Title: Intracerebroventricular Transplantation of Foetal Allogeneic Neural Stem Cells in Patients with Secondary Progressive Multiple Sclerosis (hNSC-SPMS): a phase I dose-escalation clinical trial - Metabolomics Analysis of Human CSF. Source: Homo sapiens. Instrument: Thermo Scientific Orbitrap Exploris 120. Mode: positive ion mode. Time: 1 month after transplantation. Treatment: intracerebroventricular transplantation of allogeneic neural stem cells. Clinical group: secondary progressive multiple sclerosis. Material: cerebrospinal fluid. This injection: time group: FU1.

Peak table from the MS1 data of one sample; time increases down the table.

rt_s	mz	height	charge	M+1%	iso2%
117	533.839	1.2e5	-	-	-
117	481.300	9.3e4	-	-	-
117	536.317	7.3e4	-	-	-
117	160.097	6.0e4	-	-	-
117	128.107	5.3e4	-	-	-
117	151.112	4.3e4	-	-	-
117	112.967	4.1e4	-	-	-
117	102.092	3.9e4	-	-	-
117	611.169	3.9e4	-	-	-
117	467.800	2.3e5	2	38	-
117	371.240	2.2e5	1	20	-
117	118.528	2.2e5	-	-	-
117	489.813	1.5e5	-	-	-
117	492.291	1.2e5	-	-	-
117	313.238	1.1e5	-	-	-
117	487.335	1.0e5	-	-	-
117	514.304	9.3e4	-	-	-
117	331.248	9.3e4	-	-	-
117	509.348	8.3e4	-	-	-
117	293.136	7.0e4	-	-	-
117	89.060	6.7e4	-	-	-
117	259.154	5.3e4	-	-	-
117	227.176	4.6e4	-	-	-
117	130.086	4.5e4	-	-	-
117	309.131	3.9e4	-	-	-
117	445.787	2.6e5	2	46	-
117	107.070	1.9e5	-	-	-
117	423.774	1.9e5	2	41	-
117	470.277	1.6e5	-	-	-
117	448.264	1.6e5	-	-	-
117	426.251	1.2e5	-	-	-
117	702.214	1.1e5	-	-	-
117	465.322	1.1e5	-	-	-
117	443.309	1.1e5	-	-	-
117	132.531	8.1e4	-	-	-
117	207.099	6.8e4	-	-	-
117	152.995	6.8e4	-	-	-
117	247.227	6.7e4	-	-	-
117	192.175	5.5e4	-	-	-
117	704.212	5.1e4	1	50	-
117	145.979	5.0e4	-	-	-
117	197.117	4.1e4	-	-	-
118	177.127	6.4e5	-	-	-
118	110.522	6.1e5	-	-	-
118	401.760	1.7e5	2	35	-
118	239.089	1.4e5	-	-	-
118	421.296	8.8e4	-	-	-
118	415.260	8.8e4	-	-	-
118	257.136	8.4e4	-	-	-
118	237.110	5.5e4	-	-	-
118	116.524	4.7e4	-	-	-
118	187.126	4.6e4	-	-	-
118	171.993	4.2e4	-	-	-
118	279.157	4.1e4	-	-	-
118	195.138	3.8e4	-	-	-
118	367.209	3.8e5	1	20	-
118	121.966	2.9e5	-	-	-
118	207.159	2.5e5	-	-	-
118	327.217	2.4e5	-	-	-
118	382.225	1.2e5	-	-	-
118	303.058	9.3e4	-	-	-
118	267.120	6.5e4	-	-	-
118	365.194	6.5e4	-	-	-
118	215.128	6.3e4	-	-	-
118	265.141	5.1e4	-	-	-
118	251.162	3.0e5	-	-	-
118	88.509	2.0e5	-	-	-
118	123.964	1.7e5	-	-	-
118	269.139	8.1e4	-	-	-
118	565.338	7.5e4	-	-	-
118	653.409	6.9e4	-	-	-
118	584.873	6.7e4	-	-	-
119	115.073	5.4e5	-	-	-
119	73.047	2.4e5	-	-	-
119	91.058	1.7e5	-	-	-
119	540.847	9.3e4	-	-	-
119	223.130	8.5e4	-	-	-
119	562.860	7.7e4	-	-	-
119	131.089	7.6e4	-	-	-
119	152.107	7.3e4	-	-	-
119	543.325	6.2e4	-	-	-
119	281.136	4.8e4	-	-	-
119	253.177	3.9e4	-	-	-
119	233.078	2.3e5	-	-	-
119	179.064	1.8e5	-	-	-
119	518.834	1.2e5	2	74	-
119	499.298	1.2e5	-	-	-
119	171.138	8.0e4	-	-	-
119	153.127	7.3e4	-	-	-
119	249.110	6.7e4	-	-	-
119	411.094	4.7e4	-	-	-
119	111.081	4.4e4	-	-	-
119	145.986	2.9e5	-	-	-
119	237.044	1.9e5	-	-	-
119	474.808	1.5e5	2	51	-
119	147.984	1.5e5	-	-	-
119	496.821	1.4e5	2	46	-
119	477.285	1.4e5	-	-	-
119	139.075	1.2e5	-	-	-
119	217.081	1.1e5	-	-	-
119	494.343	7.5e4	-	-	-
119	155.993	5.8e4	-	-	-
119	341.305	5.1e4	-	-	-
119	369.189	4.1e4	-	-	-
119	230.248	2.6e5	-	-	-
119	376.202	2.0e5	-	-	-
119	593.158	1.5e5	-	-	-
119	455.272	1.1e5	-	-	-
119	290.269	8.7e4	-	-	-
119	129.128	7.3e4	-	-	-
119	207.018	6.9e4	-	-	-
119	444.281	6.8e4	-	-	-
119	213.185	5.9e4	-	-	-
119	466.294	5.5e4	-	-	-
119	307.151	5.2e4	-	-	-
119	610.185	5.1e4	-	-	-
119	309.168	4.3e4	-	-	-
119	179.106	4.0e4	-	-	-
119	363.178	3.8e4	-	-	-
120	109.023	4.1e5	-	-	-
120	350.223	2.7e5	-	-	-
120	452.795	1.5e5	-	-	-
120	430.781	1.3e5	2	46	-
120	433.259	8.8e4	-	-	-
120	323.146	6.9e4	-	-	-
120	112.520	6.6e4	-	-	-
120	245.211	6.0e4	-	-	-
120	305.136	5.4e4	-	-	-
120	668.178	5.3e4	-	-	-
120	113.518	4.9e4	-	-	-
120	295.152	9.5e4	-	-	-
120	411.246	8.9e4	-	-	-
120	408.768	7.6e4	-	-	-
120	105.954	7.4e4	-	-	-
120	708.170	6.3e4	-	-	-
120	325.162	6.0e4	-	-	-
120	297.167	5.5e4	-	-	-
120	99.081	5.2e4	-	-	-
120	200.164	5.0e4	-	-	-
120	241.144	4.3e4	-	-	-
120	151.123	4.4e5	-	-	-
120	161.096	3.6e5	-	-	-
120	369.264	1.4e5	-	-	-
120	229.216	1.2e5	-	-	-
120	272.258	1.0e5	-	-	-
120	288.253	7.6e4	-	-	-
120	179.107	7.3e4	-	-	-
120	383.204	6.4e4	-	-	-
120	171.102	5.4e4	-	-	-
120	241.180	4.2e4	-	-	-
120	351.178	3.9e4	-	-	-
120	226.180	6.0e5	-	-	-
120	244.191	5.0e5	-	-	-
120	266.173	3.5e5	-	-	-
120	99.014	2.3e5	-	-	-
120	130.533	2.1e5	-	-	-
120	145.134	2.0e5	-	-	-
120	90.008	1.5e5	-	-	-
120	251.125	8.1e4	-	-	-
120	596.223	7.7e4	-	-	-
120	298.082	4.9e4	-	-	-
120	152.017	4.7e4	-	-	-
120	181.122	4.7e4	-	-	-
120	585.271	4.3e4	-	-	-
121	361.080	5.0e5	-	-	-
121	422.311	2.4e5	1	26	-
121	103.956	1.6e5	-	-	-
121	594.158	9.3e4	-	-	-
121	88.076	6.5e4	-	-	-
121	221.115	6.3e4	-	-	-
121	87.081	5.8e4	-	-	-
121	300.290	5.7e4	-	-	-
121	229.142	5.5e4	-	-	-
121	485.225	5.3e4	-	-	-
121	390.111	4.9e4	-	-	-
121	283.190	4.6e4	-	-	-
121	109.522	2.1e5	-	-	-
121	113.071	1.6e5	-	-	-
121	506.306	7.3e4	-	-	-
121	525.842	7.0e4	-	-	-
121	703.215	7.0e4	-	-	-
121	745.154	4.9e4	-	-	-
121	141.983	4.7e4	-	-	-
121	349.162	4.0e4	-	-	-
121	171.149	2.1e5	-	-	-
121	481.815	8.6e4	-	-	-
121	503.829	7.7e4	-	-	-
121	311.220	4.9e4	-	-	-
121	145.076	4.6e5	-	-	-
121	137.107	1.0e5	-	-	-
121	780.191	4.8e4	-	-	-
121	141.128	3.9e4	-	-	-
122	161.081	4.0e5	-	-	-
122	459.802	7.3e4	-	-	-
122	590.267	6.8e4	-	-	-
122	311.146	5.1e4	-	-	-
122	433.298	4.3e4	-	-	-
122	410.856	4.0e4	-	-	-
122	230.248	1.8e5	-	-	-
122	199.130	1.6e5	-	-	-
